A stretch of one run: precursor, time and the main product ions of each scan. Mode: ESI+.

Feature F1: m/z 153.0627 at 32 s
{"mz_values": [92.0462, 99.0331, 110.0347, 116.0166, 124.0726, 130.0134, 131.9801, 134.0599, 135.0401, 153.0614], "intensity_values": [0.16, 0.16, 0.38, 0.25, 0.14, 0.19, 0.26, 0.20, 0.32, 1.00]}

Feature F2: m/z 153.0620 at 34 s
{"mz_values": [84.0411, 92.0461, 106.9875, 110.0347, 135.0255, 136.0159, 153.0629], "intensity_values": [0.12, 0.21, 0.11, 0.27, 0.12, 0.21, 1.00]}

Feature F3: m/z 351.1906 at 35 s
{"mz_values": [150.0924, 154.0866, 168.0633, 189.1192, 198.1146, 216.0874, 216.1210, 218.1227, 267.1327, 268.1387, 297.1476, 315.1562, 316.1644, 333.1651], "intensity_values": [0.32, 0.15, 0.07, 0.11, 0.22, 0.13, 0.35, 0.09, 0.61, 0.26, 0.16, 1.00, 0.20, 0.35]}

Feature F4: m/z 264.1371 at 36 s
{"mz_values": [86.0973, 102.0915, 126.0900, 132.1006, 145.0695, 164.1061, 182.1178, 183.1193, 200.1277, 218.1377, 228.1225, 246.0858, 246.1335, 247.1393], "intensity_values": [0.07, 0.02, 0.06, 0.25, 0.12, 0.03, 0.06, 0.03, 0.33, 0.10, 0.36, 0.02, 1.00, 0.09]}

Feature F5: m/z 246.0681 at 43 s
{"mz_values": [88.0398, 99.0003, 125.0041, 126.0112, 127.0142, 128.0092, 132.0643, 144.0217, 156.0162, 187.0659, 198.0333, 218.1346, 227.0587, 228.1274], "intensity_values": [0.04, 0.04, 0.03, 1.00, 0.11, 0.02, 0.03, 0.22, 0.03, 0.02, 0.14, 0.02, 0.23, 0.04]}

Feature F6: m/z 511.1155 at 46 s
{"mz_values": [147.9948, 200.1269, 256.0833, 261.0182, 265.0317, 267.0521, 268.0520, 290.0508, 315.9368, 334.9051, 348.8879, 426.1388, 450.1454, 490.2227], "intensity_values": [0.12, 0.06, 0.08, 0.07, 0.06, 1.00, 0.06, 0.06, 0.06, 0.05, 0.07, 0.06, 0.06, 0.08]}

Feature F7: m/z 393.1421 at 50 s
{"mz_values": [98.9739, 175.0262, 193.0385, 198.0669, 215.0650, 217.0413, 230.1350, 233.1504, 235.0484, 275.0784, 293.0887, 359.1818, 377.1900, 393.1420], "intensity_values": [0.59, 0.33, 0.16, 0.15, 0.17, 0.23, 0.20, 0.15, 0.93, 0.35, 1.00, 0.55, 0.19, 0.17]}

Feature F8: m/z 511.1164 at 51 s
{"mz_values": [111.0284, 115.0862, 137.0459, 147.9928, 235.0463, 245.1133, 246.0778, 267.0506, 268.0533, 269.0486, 374.0056, 391.0513, 393.1456, 509.2221], "intensity_values": [0.07, 0.03, 0.05, 0.11, 0.03, 0.04, 0.03, 1.00, 0.15, 0.08, 0.03, 0.03, 0.04, 0.03]}

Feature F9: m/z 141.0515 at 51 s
{"mz_values": [95.0713, 97.9686, 113.9633, 115.9834, 123.0884, 130.9533, 131.9720, 141.0514], "intensity_values": [0.06, 0.06, 0.13, 0.10, 0.08, 0.08, 0.09, 1.00]}

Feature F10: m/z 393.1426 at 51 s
{"mz_values": [98.9740, 116.9847, 157.0204, 217.0433, 230.1337, 233.0665, 235.0480, 236.0505, 253.0555, 275.0814, 293.0880, 311.0986, 359.1759, 393.1406], "intensity_values": [0.27, 0.34, 0.14, 0.17, 0.18, 0.15, 1.00, 0.16, 0.22, 0.32, 0.94, 0.30, 0.18, 0.25]}

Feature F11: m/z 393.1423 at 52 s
{"mz_values": [98.9751, 116.9832, 175.0250, 215.0580, 217.0345, 230.1413, 233.0653, 235.0476, 275.0826, 293.0892, 294.0906, 311.1126, 311.1588, 359.1770], "intensity_values": [0.16, 0.25, 0.21, 0.18, 0.42, 0.19, 0.15, 0.67, 0.20, 1.00, 0.18, 0.20, 0.25, 0.43]}

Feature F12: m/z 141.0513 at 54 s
{"mz_values": [90.9434, 97.9677, 100.9290, 101.0069, 113.9625, 116.9641, 117.9650, 118.0720, 123.0901, 141.0501], "intensity_values": [0.05, 0.20, 0.04, 0.07, 0.07, 0.04, 0.05, 0.05, 0.05, 1.00]}

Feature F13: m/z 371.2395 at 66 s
{"mz_values": [118.0822, 122.0987, 165.0043, 167.1151, 180.1196, 195.1153, 229.9238, 254.1589, 255.0619, 269.1544, 310.1373, 345.1913, 352.0717, 352.6786], "intensity_values": [0.31, 0.08, 0.19, 0.15, 0.09, 0.30, 0.14, 1.00, 0.10, 0.11, 0.11, 0.11, 0.09, 0.11]}

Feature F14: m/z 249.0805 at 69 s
{"mz_values": [86.0977, 98.9734, 110.0704, 121.0380, 126.0971, 141.1022, 166.0550, 174.9889, 178.1358, 187.0420, 209.0919, 223.1562, 230.1395, 236.0526], "intensity_values": [0.54, 0.58, 1.00, 0.46, 0.46, 0.56, 0.44, 0.42, 0.84, 0.48, 0.40, 0.96, 0.48, 0.66]}

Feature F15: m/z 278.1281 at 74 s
{"mz_values": [85.0272, 86.0947, 87.0301, 140.1101, 145.0735, 156.0997, 196.1319, 214.1444, 215.1460, 232.1518, 242.1388, 243.1407, 260.1489, 261.1555], "intensity_values": [0.03, 0.07, 0.07, 0.04, 0.19, 0.05, 0.06, 0.18, 0.09, 0.11, 0.38, 0.03, 1.00, 0.11]}

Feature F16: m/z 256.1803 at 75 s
{"mz_values": [83.0581, 125.0723, 126.0725, 127.1114, 167.1185, 169.1331, 179.0168, 195.1140, 196.1155, 197.1249, 209.1320, 238.1158, 239.1233, 254.1574], "intensity_values": [0.10, 0.19, 0.11, 0.10, 0.19, 0.14, 0.10, 1.00, 0.57, 0.30, 0.11, 0.67, 0.16, 0.12]}

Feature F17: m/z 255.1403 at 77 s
{"mz_values": [124.1144, 125.0702, 165.9776, 167.1145, 168.1219, 194.1255, 195.0763, 195.1120, 196.1130, 197.1288, 236.9414, 238.1175, 239.1217, 255.1409], "intensity_values": [0.11, 0.17, 0.09, 0.36, 0.09, 0.17, 0.08, 1.00, 0.11, 0.31, 0.09, 0.98, 0.10, 0.20]}

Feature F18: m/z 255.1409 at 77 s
{"mz_values": [98.0616, 113.0327, 124.1121, 125.0683, 167.1174, 168.1469, 192.1117, 195.1114, 195.9114, 196.1165, 197.1261, 228.0257, 238.1187, 239.1195], "intensity_values": [0.09, 0.04, 0.04, 0.09, 0.20, 0.05, 0.04, 0.99, 0.06, 0.07, 0.16, 0.06, 1.00, 0.11]}

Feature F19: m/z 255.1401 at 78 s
{"mz_values": [113.0760, 125.0675, 167.1273, 168.1178, 169.1322, 194.1341, 195.1105, 196.1138, 196.1450, 197.1280, 199.0741, 238.1172, 239.1176, 239.1423], "intensity_values": [0.08, 0.14, 0.08, 0.09, 0.17, 0.06, 1.00, 0.36, 0.06, 0.33, 0.08, 0.90, 0.06, 0.11]}

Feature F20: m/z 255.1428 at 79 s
{"mz_values": [125.0696, 167.1193, 177.1028, 183.0080, 194.1348, 195.1124, 196.1203, 197.1311, 198.1246, 211.1625, 237.1244, 238.0526, 238.1162, 239.0548], "intensity_values": [0.07, 0.13, 0.07, 0.04, 0.05, 1.00, 0.17, 0.30, 0.03, 0.06, 0.04, 0.03, 0.90, 0.03]}

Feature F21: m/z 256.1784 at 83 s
{"mz_values": [124.1119, 127.0773, 164.8986, 167.1170, 169.1345, 181.0445, 185.0556, 193.0976, 195.1115, 196.1146, 197.1275, 238.1170, 239.1171, 256.1756], "intensity_values": [0.04, 0.04, 0.04, 0.09, 0.07, 0.07, 0.04, 0.03, 0.34, 0.12, 0.20, 1.00, 0.11, 0.41]}

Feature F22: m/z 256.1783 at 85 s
{"mz_values": [124.1075, 125.0681, 165.1027, 167.1195, 168.1234, 169.1353, 175.0441, 195.1114, 196.1146, 197.1279, 235.1129, 238.1172, 239.1178, 256.1778], "intensity_values": [0.06, 0.09, 0.06, 0.09, 0.11, 0.17, 0.07, 0.37, 0.25, 0.23, 0.07, 1.00, 0.20, 0.81]}

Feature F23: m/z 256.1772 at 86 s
{"mz_values": [89.0595, 152.1077, 167.1219, 169.1342, 175.0409, 179.0824, 195.1122, 197.0850, 197.1286, 198.1361, 238.1162, 239.1206, 239.1425, 256.1768], "intensity_values": [0.07, 0.13, 0.20, 0.10, 0.08, 0.08, 1.00, 0.07, 0.43, 0.07, 0.85, 0.10, 0.14, 0.89]}

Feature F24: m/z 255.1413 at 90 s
{"mz_values": [125.0691, 167.1129, 179.0539, 195.1127, 197.1255, 213.9185, 224.8841, 231.1488, 236.0805, 238.1164, 238.9852, 239.1073, 239.1479, 255.1376], "intensity_values": [0.06, 0.07, 0.04, 0.48, 0.11, 0.07, 0.04, 0.06, 0.04, 1.00, 0.03, 0.09, 0.09, 0.06]}

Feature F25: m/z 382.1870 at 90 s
{"mz_values": [132.1007, 138.0532, 173.1245, 186.0748, 197.1265, 201.1203, 219.1340, 297.1430, 298.1404, 327.1526, 345.1679, 346.1712, 363.1773, 364.1726], "intensity_values": [0.18, 0.18, 0.21, 0.11, 0.17, 0.15, 0.21, 1.00, 0.14, 0.31, 0.56, 0.15, 0.55, 0.17]}

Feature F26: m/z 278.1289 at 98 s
{"mz_values": [132.0596, 145.0158, 167.0002, 175.1461, 195.0136, 196.1374, 231.1983, 232.0163, 232.0565, 242.1387, 251.0845, 260.1496, 260.8486, 278.1288], "intensity_values": [0.24, 0.25, 0.41, 0.35, 0.56, 0.99, 0.43, 0.32, 0.29, 0.32, 0.31, 0.78, 0.25, 1.00]}

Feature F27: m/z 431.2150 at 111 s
{"mz_values": [131.1718, 146.0676, 150.0705, 152.0588, 168.0333, 176.0787, 204.0126, 217.1251, 252.1485, 283.0517, 311.1579, 413.2079, 429.1995, 431.2141], "intensity_values": [0.09, 0.10, 0.09, 0.10, 0.09, 0.09, 0.10, 0.10, 0.09, 0.09, 0.08, 0.20, 0.08, 1.00]}

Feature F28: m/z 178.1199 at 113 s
{"mz_values": [91.0546, 99.0036, 119.0486, 125.9644, 144.0353, 149.0106, 158.9604, 178.1229], "intensity_values": [0.16, 0.04, 0.17, 0.05, 0.06, 0.08, 0.04, 1.00]}

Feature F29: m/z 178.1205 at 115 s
{"mz_values": [91.0514, 98.0967, 114.9689, 119.0472, 178.1217], "intensity_values": [0.13, 0.09, 0.05, 0.31, 1.00]}

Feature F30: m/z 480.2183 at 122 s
{"mz_values": [184.0595, 194.1164, 212.1309, 230.1331, 279.1335, 283.0936, 307.1282, 318.1653, 396.1783, 397.1918, 426.1895, 444.2010, 462.2101, 480.2120], "intensity_values": [0.21, 0.22, 0.17, 0.28, 0.20, 0.14, 0.18, 0.14, 1.00, 0.11, 0.12, 0.52, 0.43, 0.36]}

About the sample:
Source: Homo sapiens
Acquired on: maXis
Preparation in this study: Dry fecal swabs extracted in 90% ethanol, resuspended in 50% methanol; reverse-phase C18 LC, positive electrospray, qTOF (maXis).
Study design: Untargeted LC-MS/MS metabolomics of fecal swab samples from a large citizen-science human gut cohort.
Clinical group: unhealthy (not otherwise specified)
Extract: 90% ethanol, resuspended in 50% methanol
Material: feces
Title: AmericanGut3K dataset
Repository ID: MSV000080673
